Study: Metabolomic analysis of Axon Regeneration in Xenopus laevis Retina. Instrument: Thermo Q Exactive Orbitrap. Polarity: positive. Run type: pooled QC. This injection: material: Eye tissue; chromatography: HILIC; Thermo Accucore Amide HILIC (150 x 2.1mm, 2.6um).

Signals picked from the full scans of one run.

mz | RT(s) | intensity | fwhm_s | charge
353.1436 | 82 | 4.1e5 | 10 | 1
79.9900 | 82 | 3.4e5 | 5 | -
481.2386 | 82 | 3.3e5 | 6 | 1
118.0860 | 82 | 2.8e5 | 6 | -
393.2839 | 82 | 2.8e5 | 6 | 1
155.1438 | 82 | 2.8e5 | 6 | -
346.3087 | 82 | 2.0e5 | 6 | -
277.1126 | 82 | 1.9e5 | 7 | 1
483.1632 | 82 | 1.8e5 | 5 | -
532.3817 | 82 | 1.8e5 | 10 | 1
421.3151 | 82 | 1.7e5 | 6 | 1
566.3427 | 82 | 1.7e5 | 10 | -
273.1659 | 82 | 1.6e5 | 6 | -
318.2776 | 82 | 1.4e5 | 6 | 1
432.2361 | 82 | 1.4e5 | 6 | 1
151.0959 | 82 | 1.4e5 | 6 | -
301.0737 | 82 | 1.3e5 | 9 | -
208.1171 | 82 | 1.3e5 | 6 | -
168.1223 | 82 | 1.2e5 | 5 | -
289.1606 | 82 | 1.2e5 | 6 | -
81.0450 | 82 | 1.2e5 | 7 | -
400.2886 | 82 | 1.1e5 | 8 | -
631.2977 | 82 | 1.1e5 | 6 | -
132.0027 | 82 | 1.1e5 | 5 | -
100.1121 | 82 | 1.1e5 | 6 | -
493.3110 | 82 | 1.1e5 | 6 | 1
597.3369 | 82 | 1.0e5 | 6 | -
587.2717 | 82 | 1.0e5 | 6 | 1
312.2881 | 82 | 1.0e5 | 6 | -
553.3104 | 82 | 1.0e5 | 6 | -
641.3628 | 82 | 9.9e4 | 6 | -
146.9797 | 82 | 9.9e4 | 7 | -
443.3320 | 82 | 9.9e4 | 7 | -
103.0947 | 82 | 9.6e4 | 6 | -
358.2418 | 82 | 9.6e4 | 6 | -
398.2395 | 82 | 9.4e4 | 6 | -
296.2933 | 82 | 9.4e4 | 6 | -
189.0515 | 82 | 8.8e4 | 6 | -
337.1447 | 82 | 8.7e4 | 6 | -
313.3196 | 82 | 8.5e4 | 6 | -
356.2625 | 82 | 8.3e4 | 10 | -
314.2157 | 82 | 8.1e4 | 6 | -
527.2721 | 82 | 8.0e4 | 6 | -
146.0182 | 82 | 7.9e4 | 5 | -
449.2850 | 82 | 7.8e4 | 6 | -
675.3240 | 82 | 7.8e4 | 6 | -
140.0676 | 82 | 7.7e4 | 6 | -
371.0905 | 82 | 7.3e4 | 6 | -
402.2679 | 82 | 7.2e4 | 8 | -
285.2888 | 82 | 7.1e4 | 6 | -
150.1271 | 82 | 7.1e4 | 6 | -
577.4112 | 82 | 7.1e4 | 10 | -
320.2932 | 82 | 6.7e4 | 6 | -
424.3612 | 82 | 6.6e4 | 6 | -
414.3345 | 82 | 6.6e4 | 6 | -
220.0787 | 82 | 6.6e4 | 14 | -
685.3891 | 82 | 6.5e4 | 7 | -
394.3508 | 82 | 6.5e4 | 6 | -
366.2904 | 82 | 6.5e4 | 6 | -
581.3633 | 82 | 6.4e4 | 6 | -
319.2941 | 82 | 6.0e4 | 8 | -
428.2470 | 82 | 5.8e4 | 7 | -
331.2074 | 82 | 5.8e4 | 7 | -
91.0542 | 82 | 5.8e4 | 6 | -
148.0961 | 82 | 5.7e4 | 12 | -
571.2982 | 82 | 5.7e4 | 7 | -
275.1451 | 82 | 5.4e4 | 11 | -
729.4150 | 82 | 5.4e4 | 6 | -
389.1761 | 82 | 5.3e4 | 6 | -
270.1898 | 82 | 5.3e4 | 6 | -
215.1244 | 82 | 5.2e4 | 5 | -
396.3301 | 82 | 5.2e4 | 5 | -
69.0452 | 82 | 5.0e4 | 7 | -
719.3499 | 82 | 5.0e4 | 13 | -
330.3138 | 82 | 4.8e4 | 7 | -
136.1115 | 82 | 4.7e4 | 37 | -
231.1262 | 82 | 4.6e4 | 23 | -
210.1326 | 82 | 4.6e4 | 7 | -
172.1688 | 82 | 4.6e4 | 25 | -
752.5120 | 82 | 4.5e4 | 6 | -
615.3242 | 82 | 4.5e4 | 6 | -
302.2043 | 82 | 4.3e4 | 5 | -
433.2022 | 82 | 4.2e4 | 6 | -
374.3398 | 82 | 4.2e4 | 13 | -
477.3412 | 82 | 4.1e4 | 7 | -
665.4632 | 82 | 3.9e4 | 8 | -
446.2938 | 82 | 3.9e4 | 8 | -
366.3198 | 82 | 3.9e4 | 6 | -
412.2521 | 82 | 3.9e4 | 9 | -
479.3568 | 82 | 3.9e4 | 6 | -
186.1844 | 82 | 3.8e4 | 28 | -
426.2676 | 82 | 3.8e4 | 7 | -
456.2781 | 82 | 3.8e4 | 10 | -
569.2909 | 82 | 3.7e4 | 16 | -
499.2197 | 82 | 3.6e4 | 12 | -
430.2629 | 82 | 3.6e4 | 8 | -
405.0513 | 82 | 3.4e4 | 6 | -
384.2209 | 82 | 3.4e4 | 7 | -
659.3501 | 82 | 3.4e4 | 8 | -
352.3040 | 82 | 3.3e4 | 7 | -
702.5332 | 82 | 3.2e4 | 36 | -
431.2233 | 82 | 3.1e4 | 8 | -
417.2073 | 82 | 3.0e4 | 6 | -
240.9659 | 82 | 2.9e4 | 49 | -
386.2365 | 82 | 2.9e4 | 11 | -
504.3354 | 83 | 4.3e5 | 8 | 1
548.3615 | 83 | 1.3e5 | 8 | 1
444.3147 | 83 | 1.0e5 | 23 | -
592.3876 | 83 | 4.3e4 | 8 | -
474.2892 | 83 | 3.1e4 | 7 | -
700.4173 | 83 | 3.1e4 | 10 | -
327.1994 | 87 | 3.6e5 | 5 | -
371.2254 | 87 | 1.7e5 | 7 | -
173.1066 | 87 | 1.1e5 | 5 | -
160.1325 | 87 | 1.0e5 | 4 | -
104.9922 | 87 | 9.6e4 | 6 | -
134.0788 | 87 | 7.5e4 | 5 | -
121.9741 | 87 | 4.5e4 | 5 | -
398.2393 | 87 | 4.3e4 | 5 | -
360.3606 | 91 | 2.9e5 | 8 | 1
393.1865 | 91 | 2.8e5 | 7 | -
220.0893 | 91 | 2.5e5 | 4 | 1
318.2906 | 91 | 2.3e5 | 8 | -
460.2670 | 91 | 1.8e5 | 7 | 1
324.1496 | 91 | 1.5e5 | 9 | -
610.3687 | 91 | 1.5e5 | 8 | 1
514.3199 | 91 | 1.3e5 | 9 | 1
488.3556 | 91 | 1.3e5 | 8 | 1
440.4076 | 91 | 1.2e5 | 8 | 1
522.3167 | 91 | 1.2e5 | 8 | 1
654.3946 | 91 | 1.1e5 | 8 | 1
179.0629 | 91 | 1.0e5 | 5 | -
352.1807 | 91 | 1.0e5 | 8 | -
173.1066 | 91 | 1.0e5 | 7 | -
314.3037 | 91 | 9.0e4 | 8 | -
698.4208 | 91 | 8.8e4 | 8 | -
268.2105 | 91 | 8.7e4 | 7 | -
470.2937 | 91 | 8.3e4 | 8 | -
151.0958 | 91 | 8.2e4 | 5 | -
320.2877 | 91 | 8.0e4 | 8 | -
444.3296 | 91 | 8.0e4 | 8 | 1
111.0915 | 91 | 7.9e4 | 8 | -
264.0909 | 91 | 7.6e4 | 8 | -
348.3243 | 91 | 6.9e4 | 8 | -
708.4859 | 91 | 6.5e4 | 8 | -
478.2906 | 91 | 6.4e4 | 8 | -
278.1067 | 91 | 6.2e4 | 5 | -
553.3105 | 91 | 5.9e4 | 8 | -
631.2978 | 91 | 5.9e4 | 8 | -
219.0941 | 91 | 5.8e4 | 5 | -
190.0854 | 91 | 5.2e4 | 4 | -
89.0598 | 91 | 5.1e4 | 8 | -
285.2888 | 91 | 5.1e4 | 8 | -
271.2731 | 91 | 5.0e4 | 8 | -
519.2751 | 91 | 4.8e4 | 8 | -
285.3268 | 91 | 4.7e4 | 8 | -
299.3046 | 91 | 4.5e4 | 8 | -
742.4467 | 91 | 4.5e4 | 8 | -
472.2730 | 91 | 4.5e4 | 8 | -
320.2932 | 91 | 4.5e4 | 8 | -
215.1244 | 91 | 4.4e4 | 5 | -
568.3396 | 91 | 4.4e4 | 9 | -
449.3464 | 91 | 4.4e4 | 7 | -
338.2592 | 91 | 4.3e4 | 8 | -
270.3141 | 91 | 4.2e4 | 8 | -
387.0853 | 91 | 4.1e4 | 8 | -
468.4388 | 91 | 4.0e4 | 8 | -
296.2418 | 91 | 3.9e4 | 8 | -
347.3121 | 91 | 3.9e4 | 8 | -
516.2999 | 91 | 3.9e4 | 9 | -
334.1900 | 91 | 3.9e4 | 5 | -
213.1376 | 91 | 3.8e4 | 4 | -
258.2778 | 91 | 3.7e4 | 8 | -
368.4233 | 91 | 3.7e4 | 8 | -
475.2488 | 91 | 3.6e4 | 7 | -
477.2283 | 91 | 3.6e4 | 7 | -
415.3008 | 91 | 3.6e4 | 5 | -
164.0394 | 91 | 3.4e4 | 5 | -
434.2647 | 91 | 3.4e4 | 8 | -
416.2259 | 91 | 3.3e4 | 9 | -
312.2363 | 91 | 3.2e4 | 8 | -
206.1013 | 91 | 3.2e4 | 8 | -
433.2022 | 91 | 3.2e4 | 7 | -
312.3610 | 91 | 3.1e4 | 8 | -
155.1172 | 91 | 3.1e4 | 12 | -
224.1846 | 91 | 3.0e4 | 8 | -
389.2498 | 91 | 2.9e4 | 8 | -
280.1896 | 91 | 2.9e4 | 9 | -
327.1322 | 91 | 2.9e4 | 5 | -
173.0777 | 92 | 4.3e5 | 4 | -
453.2073 | 92 | 4.1e5 | 8 | 1
233.0775 | 92 | 3.8e5 | 5 | -
437.2335 | 92 | 3.5e5 | 8 | 1
233.2001 | 92 | 3.3e5 | 8 | 1
118.0860 | 92 | 2.6e5 | 6 | -
125.1070 | 92 | 2.5e5 | 8 | 1
282.3142 | 92 | 2.5e5 | 8 | 1
283.1737 | 92 | 2.5e5 | 5 | -
123.0550 | 92 | 2.2e5 | 4 | -
155.1438 | 92 | 1.8e5 | 6 | -
118.1224 | 92 | 1.8e5 | 6 | -
139.1224 | 92 | 1.7e5 | 8 | -
144.9815 | 92 | 1.7e5 | 4 | -
203.1745 | 92 | 1.6e5 | 7 | -
132.1014 | 92 | 1.5e5 | 6 | -
141.1380 | 92 | 1.4e5 | 8 | -
228.2676 | 92 | 1.4e5 | 8 | -
327.1995 | 92 | 1.3e5 | 4 | -
273.1659 | 92 | 1.3e5 | 7 | -
208.1170 | 92 | 1.2e5 | 7 | -
497.2333 | 92 | 1.2e5 | 8 | 1
116.1068 | 92 | 1.0e5 | 6 | -
119.1176 | 92 | 9.6e4 | 6 | -
326.3765 | 92 | 9.1e4 | 8 | 1
242.2831 | 92 | 8.6e4 | 8 | -
301.0737 | 92 | 8.2e4 | 6 | -
181.0615 | 92 | 8.0e4 | 5 | -
270.2778 | 92 | 7.8e4 | 7 | -
251.1841 | 92 | 7.6e4 | 7 | -
168.1223 | 92 | 7.5e4 | 5 | -
153.1380 | 92 | 6.3e4 | 6 | -
189.0515 | 92 | 6.2e4 | 6 | -
342.3350 | 92 | 6.1e4 | 7 | -
104.9922 | 92 | 5.9e4 | 6 | -
296.2932 | 92 | 5.9e4 | 7 | -
140.0676 | 92 | 5.8e4 | 4 | -
597.3368 | 92 | 5.7e4 | 8 | -
289.1606 | 92 | 5.6e4 | 7 | -
130.1586 | 92 | 5.3e4 | 12 | -
641.3630 | 92 | 5.0e4 | 7 | 1
127.1226 | 92 | 5.0e4 | 8 | -
114.1275 | 92 | 4.9e4 | 19 | -
150.1271 | 92 | 4.8e4 | 6 | -
148.0961 | 92 | 4.6e4 | 7 | -
675.3240 | 92 | 4.2e4 | 8 | -
158.1533 | 92 | 3.9e4 | 7 | -
156.0414 | 92 | 3.6e4 | 7 | -
414.3345 | 92 | 3.6e4 | 8 | -
228.2312 | 92 | 3.1e4 | 7 | -
340.3194 | 92 | 3.0e4 | 8 | -
252.1430 | 92 | 3.0e4 | 8 | -
90.9768 | 94 | 9.2e4 | 6 | -
108.0807 | 94 | 3.9e4 | 12 | -
95.0605 | 95 | 2.9e5 | 6 | -
87.1000 | 95 | 2.9e5 | 5 | -
79.9900 | 95 | 2.8e5 | 5 | -
81.0450 | 95 | 2.2e5 | 5 | -
123.0788 | 95 | 1.9e5 | 5 | -
100.1121 | 95 | 1.6e5 | 7 | -
558.3458 | 95 | 1.2e5 | 10 | 1
481.2595 | 95 | 1.0e5 | 9 | 1
69.0452 | 95 | 8.7e4 | 6 | -
330.2258 | 95 | 7.1e4 | 9 | -
97.0761 | 95 | 5.0e4 | 6 | -
370.2417 | 95 | 4.2e4 | 9 | -
82.0528 | 95 | 4.1e4 | 4 | -
101.1074 | 95 | 4.0e4 | 7 | -
97.0397 | 95 | 3.4e4 | 4 | -
560.3251 | 95 | 3.1e4 | 9 | -
393.2076 | 102 | 4.1e5 | 13 | 1
195.1219 | 102 | 4.1e5 | 8 | -
180.0582 | 102 | 3.4e5 | 8 | -
239.1478 | 102 | 3.0e5 | 8 | -
133.0756 | 102 | 2.8e5 | 8 | -
365.1556 | 102 | 2.8e5 | 9 | 1
504.3356 | 102 | 2.3e5 | 11 | 1
198.0969 | 102 | 1.9e5 | 5 | -
460.2672 | 102 | 1.1e5 | 9 | -
377.2128 | 102 | 9.8e4 | 17 | -
400.2887 | 102 | 9.1e4 | 11 | -
283.1738 | 102 | 8.7e4 | 8 | -
350.1850 | 102 | 7.4e4 | 9 | -
570.4551 | 102 | 7.3e4 | 11 | -
421.2388 | 102 | 7.1e4 | 17 | -
393.2841 | 102 | 6.7e4 | 8 | -
526.4290 | 102 | 6.5e4 | 17 | -
262.1330 | 102 | 6.0e4 | 9 | -
498.3977 | 102 | 5.8e4 | 11 | 1
438.2371 | 102 | 5.8e4 | 11 | -
410.1849 | 102 | 5.5e4 | 9 | -
123.0550 | 102 | 5.5e4 | 6 | -
440.4078 | 102 | 5.3e4 | 8 | -
512.4136 | 102 | 5.0e4 | 11 | 1
173.1067 | 102 | 4.7e4 | 8 | -
556.4396 | 102 | 4.7e4 | 11 | -
465.2656 | 102 | 4.5e4 | 15 | -
251.1842 | 102 | 4.4e4 | 10 | -
470.2940 | 102 | 4.2e4 | 9 | -
614.4812 | 102 | 4.1e4 | 17 | -
327.1997 | 102 | 3.9e4 | 8 | -
586.4499 | 102 | 3.5e4 | 15 | -
394.3510 | 102 | 3.5e4 | 9 | -
477.3079 | 103 | 3.1e5 | 10 | -
453.2076 | 103 | 2.5e5 | 9 | -
558.3460 | 103 | 2.1e5 | 9 | -
497.2335 | 103 | 1.5e5 | 12 | -
437.2128 | 103 | 1.3e5 | 13 | -
514.3201 | 103 | 1.1e5 | 9 | -
173.0778 | 103 | 8.7e4 | 8 | -
233.0776 | 103 | 8.6e4 | 9 | -
208.1171 | 103 | 6.5e4 | 9 | -
132.0028 | 103 | 5.8e4 | 9 | -
430.2417 | 103 | 5.7e4 | 9 | -
268.2106 | 103 | 5.5e4 | 9 | -
468.3875 | 103 | 5.0e4 | 17 | -
370.2419 | 103 | 4.8e4 | 10 | -
314.3038 | 103 | 4.6e4 | 9 | -
342.3352 | 103 | 4.3e4 | 9 | -
560.3254 | 103 | 4.2e4 | 10 | -
285.3268 | 103 | 3.9e4 | 9 | -
429.3707 | 103 | 3.8e4 | 17 | -
462.2400 | 103 | 3.7e4 | 9 | -
604.3511 | 103 | 3.6e4 | 9 | -
385.2527 | 103 | 3.4e4 | 8 | -
500.3045 | 103 | 3.3e4 | 8 | -
89.0599 | 103 | 3.3e4 | 9 | -
368.4234 | 103 | 3.1e4 | 8 | -
386.2367 | 103 | 3.0e4 | 9 | -
296.2419 | 104 | 3.2e4 | 10 | -
564.3565 | 106 | 3.1e5 | 10 | 1
437.2337 | 106 | 3.1e5 | 13 | -
602.3720 | 106 | 2.3e5 | 9 | 1
481.2598 | 106 | 1.7e5 | 11 | 1
525.2858 | 106 | 7.9e4 | 17 | 1
434.2835 | 106 | 5.8e4 | 11 | -
478.3100 | 106 | 4.9e4 | 10 | -
454.3717 | 106 | 4.7e4 | 17 | -
528.4082 | 106 | 3.6e4 | 15 | -
429.2788 | 106 | 3.1e4 | 8 | -
563.3013 | 106 | 3.0e4 | 9 | -
79.9900 | 107 | 2.8e5 | 4 | -
88.1123 | 107 | 2.8e5 | 4 | -
324.1496 | 107 | 2.0e5 | 9 | -
352.1808 | 107 | 1.5e5 | 9 | 1
330.2260 | 107 | 1.3e5 | 9 | 1
646.3981 | 107 | 1.2e5 | 6 | 1
87.1000 | 107 | 1.1e5 | 4 | -
482.4029 | 107 | 6.6e4 | 17 | 1
559.3493 | 107 | 6.1e4 | 9 | -
542.4238 | 107 | 5.7e4 | 6 | -
69.0452 | 107 | 5.0e4 | 9 | -
424.3613 | 107 | 4.1e4 | 16 | -
472.2733 | 107 | 4.0e4 | 10 | -
338.2593 | 107 | 3.9e4 | 9 | -
516.2997 | 107 | 3.8e4 | 11 | -
101.1074 | 107 | 3.5e4 | 4 | -
456.2784 | 107 | 3.3e4 | 5 | -
544.3303 | 107 | 3.3e4 | 7 | -
648.3771 | 107 | 3.3e4 | 9 | -
548.3616 | 110 | 9.7e4 | 11 | -
356.2626 | 110 | 5.7e4 | 18 | -
488.3414 | 110 | 4.6e4 | 11 | -
600.4655 | 110 | 3.7e4 | 17 | -
414.2679 | 110 | 3.6e4 | 11 | -
572.4343 | 110 | 3.3e4 | 13 | -
358.2419 | 110 | 3.2e4 | 13 | -
613.3695 | 110 | 3.0e4 | 5 | -
95.0604 | 111 | 3.4e5 | 4 | -
282.3141 | 111 | 3.0e5 | 4 | -
321.1294 | 111 | 2.8e5 | 4 | -
277.1035 | 111 | 2.5e5 | 4 | -
103.0947 | 111 | 2.1e5 | 4 | -
132.1014 | 111 | 1.6e5 | 4 | -
393.1865 | 111 | 1.5e5 | 4 | 1
206.0818 | 111 | 1.2e5 | 4 | -
116.1067 | 111 | 1.1e5 | 4 | -
342.3348 | 111 | 9.9e4 | 4 | -
160.1325 | 111 | 9.4e4 | 5 | -
144.9815 | 111 | 8.0e4 | 4 | -
481.2389 | 111 | 6.8e4 | 13 | -
101.1074 | 111 | 6.3e4 | 9 | -
414.3344 | 111 | 5.4e4 | 5 | -
340.3193 | 111 | 5.1e4 | 4 | -
284.3183 | 111 | 4.5e4 | 5 | -
174.1480 | 111 | 4.4e4 | 6 | -
525.2647 | 111 | 3.3e4 | 4 | -
213.1376 | 111 | 3.0e4 | 11 | -
444.3147 | 114 | 7.2e4 | 16 | -
87.0920 | 114 | 6.6e4 | 7 | -
484.3822 | 114 | 4.1e4 | 18 | -
220.0893 | 116 | 1.2e5 | 17 | -
90.9768 | 116 | 1.2e5 | 5 | -
330.2258 | 116 | 8.7e4 | 12 | 1
104.9922 | 116 | 7.4e4 | 7 | -
327.1994 | 116 | 6.8e4 | 4 | -
94.0652 | 116 | 4.1e4 | 8 | -
603.3750 | 116 | 3.8e4 | 12 | -
79.9901 | 121 | 1.0e5 | 20 | -
69.0452 | 121 | 8.7e4 | 8 | -
647.4012 | 121 | 2.9e4 | 12 | -
212.1483 | 121 | 3.9e5 | 12 | -
118.0860 | 121 | 3.9e5 | 5 | -
118.1224 | 121 | 2.9e5 | 5 | -
141.1380 | 121 | 2.5e5 | 6 | -
198.0968 | 121 | 2.2e5 | 5 | -
173.0777 | 121 | 2.0e5 | 5 | -
208.1170 | 121 | 1.9e5 | 5 | -
144.9815 | 121 | 1.7e5 | 4 | -
116.1068 | 121 | 1.5e5 | 5 | -
90.9768 | 121 | 1.4e5 | 5 | -
